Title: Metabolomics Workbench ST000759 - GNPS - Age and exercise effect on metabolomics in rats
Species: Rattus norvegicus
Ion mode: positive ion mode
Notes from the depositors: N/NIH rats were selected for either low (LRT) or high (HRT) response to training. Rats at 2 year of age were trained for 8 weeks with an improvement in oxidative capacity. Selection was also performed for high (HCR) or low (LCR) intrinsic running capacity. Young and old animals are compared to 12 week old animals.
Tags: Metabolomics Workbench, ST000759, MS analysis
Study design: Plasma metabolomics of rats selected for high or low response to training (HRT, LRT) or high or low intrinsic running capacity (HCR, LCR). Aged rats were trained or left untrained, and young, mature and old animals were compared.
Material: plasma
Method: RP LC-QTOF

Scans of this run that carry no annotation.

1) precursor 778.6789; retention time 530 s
88.1134 (42), 100.1128 (11), 193.0142 (4), 221.0487 (20), 237.0433 (5), 425.3295 (15), 461.2881 (7), 473.3280 (31), 489.3207 (6), 547.4705 (12), 551.5021 (16), 575.4990 (7), 672.6281 (9), 725.5996 (6), 743.6179 (100), 761.6250 (18)

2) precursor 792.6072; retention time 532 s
88.1130 (10), 98.0954 (1), 100.1070 (1), 102.1306 (2), 143.1129 (2), 184.0673 (2), 184.0783 (2), 439.3421 (6), 493.4007 (1), 537.4765 (5), 672.6283 (5), 732.6744 (2), 733.5056 (3), 733.6471 (4), 739.5424 (6), 792.6087 (100)

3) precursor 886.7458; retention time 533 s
549.4848 (4), 571.4744 (5), 575.5034 (11), 589.4794 (4), 595.4723 (9), 851.7112 (89), 886.7372 (100)

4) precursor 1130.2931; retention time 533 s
267.0005 (2), 281.0524 (4), 297.0831 (1), 341.0184 (5), 355.0709 (15), 371.1021 (19), 429.0899 (9), 445.1212 (14), 503.1092 (3), 519.1367 (3), 1130.2959 (100)

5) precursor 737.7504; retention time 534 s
88.1136 (30), 264.2693 (4), 614.6218 (2), 632.6317 (20), 650.6435 (9), 702.5805 (1), 737.7479 (100)

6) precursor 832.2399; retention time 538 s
147.0659 (2), 207.0328 (2), 221.0850 (10), 266.9993 (4), 281.0518 (18), 295.1039 (2), 341.0191 (7), 355.0706 (46), 400.9860 (2), 415.0375 (7), 429.0897 (10), 503.1080 (10), 577.1271 (5), 815.2141 (3), 832.2388 (100)

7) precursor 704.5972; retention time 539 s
301.2172 (6), 367.3386 (5), 369.3511 (100), 669.5609 (28), 704.5933 (51)

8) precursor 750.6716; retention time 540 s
88.1135 (34), 709.3788 (100)

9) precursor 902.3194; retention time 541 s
88.1138 (28), 843.6113 (2), 902.3157 (100)

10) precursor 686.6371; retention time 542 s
299.1997 (1), 300.2017 (1), 317.2090 (3), 318.2133 (2), 412.3475 (1), 413.3496 (1), 439.3793 (2), 440.3842 (5), 441.3860 (6), 467.4097 (3), 468.4118 (10), 469.4166 (13), 496.4416 (1), 497.4411 (1), 686.6349 (100)

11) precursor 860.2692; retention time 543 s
88.1160 (4), 184.0716 (5), 277.2204 (2), 549.4910 (8), 561.4473 (12), 575.4854 (8), 575.5023 (8), 587.4671 (2), 601.5247 (2), 800.4505 (19), 800.4712 (4), 843.7159 (4), 843.7446 (4), 860.2761 (100)

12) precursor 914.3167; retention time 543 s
100.1139 (4), 575.4965 (6), 576.4996 (6), 597.4818 (14), 599.5117 (7), 601.5248 (10), 861.7196 (6), 878.7260 (18), 879.7423 (100), 914.3177 (55)

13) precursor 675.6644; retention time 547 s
360.3530 (19), 640.6290 (100), 675.6640 (13)

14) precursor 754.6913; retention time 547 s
88.1129 (24), 369.3565 (1), 495.4429 (1), 523.4732 (10), 551.5040 (7), 754.6855 (100)

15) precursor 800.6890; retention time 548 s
88.1132 (10), 149.0240 (1), 184.0737 (6), 391.2881 (2), 392.2868 (5), 393.2937 (2), 409.3158 (1), 575.4998 (1), 715.5850 (9), 740.6098 (1), 740.6379 (1), 741.6392 (2), 782.5792 (1), 782.7120 (4), 782.7497 (3), 783.6203 (2), 798.1479 (2), 800.6805 (100)

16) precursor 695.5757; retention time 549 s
309.2381 (3), 327.2420 (6), 369.3522 (33), 580.5395 (47), 695.5819 (100)

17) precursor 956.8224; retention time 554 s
88.1130 (4), 184.0694 (1), 255.2089 (1), 463.3465 (1), 577.5261 (3), 603.5334 (6), 605.5465 (1), 639.4169 (1), 639.4575 (2), 639.5003 (1), 647.4927 (2), 657.4929 (2), 869.7183 (1), 896.6923 (1), 921.7527 (2), 939.7250 (1), 939.7828 (1), 956.8160 (100)

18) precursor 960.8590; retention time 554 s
88.1135 (7), 570.5223 (3), 577.5101 (1), 601.5324 (1), 605.5422 (1), 606.5605 (1), 631.5576 (1), 639.4919 (1), 641.5035 (1), 643.5419 (1), 660.5260 (1), 907.7632 (1), 907.7844 (2), 925.7834 (5), 943.7166 (1), 943.7463 (3), 943.7961 (1), 960.8499 (100)

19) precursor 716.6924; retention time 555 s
59.0627 (19), 88.1139 (3), 165.0930 (4), 288.2808 (1), 460.3437 (1), 467.3712 (2), 575.4959 (3), 609.2529 (2), 698.5843 (1), 699.5383 (3), 699.5770 (1), 716.6942 (100)

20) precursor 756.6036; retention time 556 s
184.0743 (4), 337.2424 (13), 483.3693 (1), 687.5578 (2), 687.5749 (2), 696.5876 (22), 754.2137 (1), 756.6030 (100)

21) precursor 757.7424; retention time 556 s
83.0866 (2), 100.1134 (26), 184.0751 (7), 337.2431 (8), 338.2432 (7), 389.2719 (2), 397.2988 (2), 688.5566 (6), 696.5944 (2), 697.5923 (22), 755.1595 (1), 757.7440 (100)

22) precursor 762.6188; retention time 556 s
184.0735 (8), 463.3788 (46), 465.3952 (100), 467.4100 (10), 489.3932 (9), 491.4091 (51), 517.4215 (12), 519.4415 (24), 545.4542 (43), 547.4744 (11), 573.4898 (45), 575.5056 (9), 601.5189 (46), 680.6204 (33), 745.6346 (17)

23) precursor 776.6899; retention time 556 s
88.1138 (100), 177.1096 (18), 184.0711 (48), 369.3536 (29), 460.3911 (18), 479.4026 (20), 503.3879 (34), 575.4939 (24), 577.5213 (38), 591.3548 (45), 603.5189 (31), 691.5997 (18), 716.4708 (31), 758.5318 (18), 758.6044 (46), 758.6339 (32), 758.7417 (18), 759.5333 (32)

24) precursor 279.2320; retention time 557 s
98.9765 (100), 149.0240 (35), 158.9960 (16), 159.0334 (85), 201.0461 (18), 219.0551 (17), 219.0910 (20), 279.2338 (10)

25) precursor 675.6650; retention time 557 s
360.3524 (14), 640.6279 (100), 675.6652 (12)

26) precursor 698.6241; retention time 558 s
312.2289 (2), 369.3521 (12), 370.3555 (17), 371.3595 (10), 411.3517 (2), 425.3629 (17), 439.3773 (10), 453.3937 (9), 481.4232 (6), 495.4420 (3), 509.4561 (7), 523.4807 (3), 537.4867 (9), 551.5026 (3), 565.5182 (5), 663.6215 (3), 681.5810 (2), 698.6144 (100)

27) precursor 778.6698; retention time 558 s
193.0182 (4), 221.0471 (12), 237.0440 (3), 369.3461 (4), 461.2911 (4), 473.3289 (21), 489.3184 (3), 491.3406 (4), 579.5408 (4), 713.5669 (3), 725.6190 (9), 743.6209 (61), 760.6603 (4), 761.6251 (7), 761.6560 (3), 778.6618 (100)

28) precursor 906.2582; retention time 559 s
147.0661 (2), 207.0330 (3), 221.0850 (8), 267.0000 (2), 281.0519 (9), 295.1032 (3), 341.0185 (11), 355.0705 (26), 400.9855 (2), 415.0375 (3), 429.0887 (36), 489.0545 (2), 503.1079 (4), 577.1225 (1), 651.1440 (2), 889.2337 (3), 906.2567 (100)

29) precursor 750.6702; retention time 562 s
88.1136 (16), 451.3777 (4), 453.3940 (12), 465.3964 (2), 477.3931 (4), 479.4086 (4), 491.4107 (7), 493.4276 (2), 505.4294 (3), 507.4404 (3), 519.4406 (3), 533.4556 (4), 547.4719 (3), 549.4909 (1), 561.4868 (6), 575.5038 (5), 589.5170 (2), 750.6673 (100)

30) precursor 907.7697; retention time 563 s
207.0337 (2), 221.0833 (4), 222.0861 (2), 266.9967 (2), 281.0525 (5), 282.0520 (3), 341.0184 (6), 342.0193 (4), 355.0690 (11), 356.0724 (7), 415.0446 (1), 416.0356 (1), 429.0894 (12), 430.0872 (11), 603.5381 (2), 625.5096 (2), 890.2310 (2), 907.7612 (100)
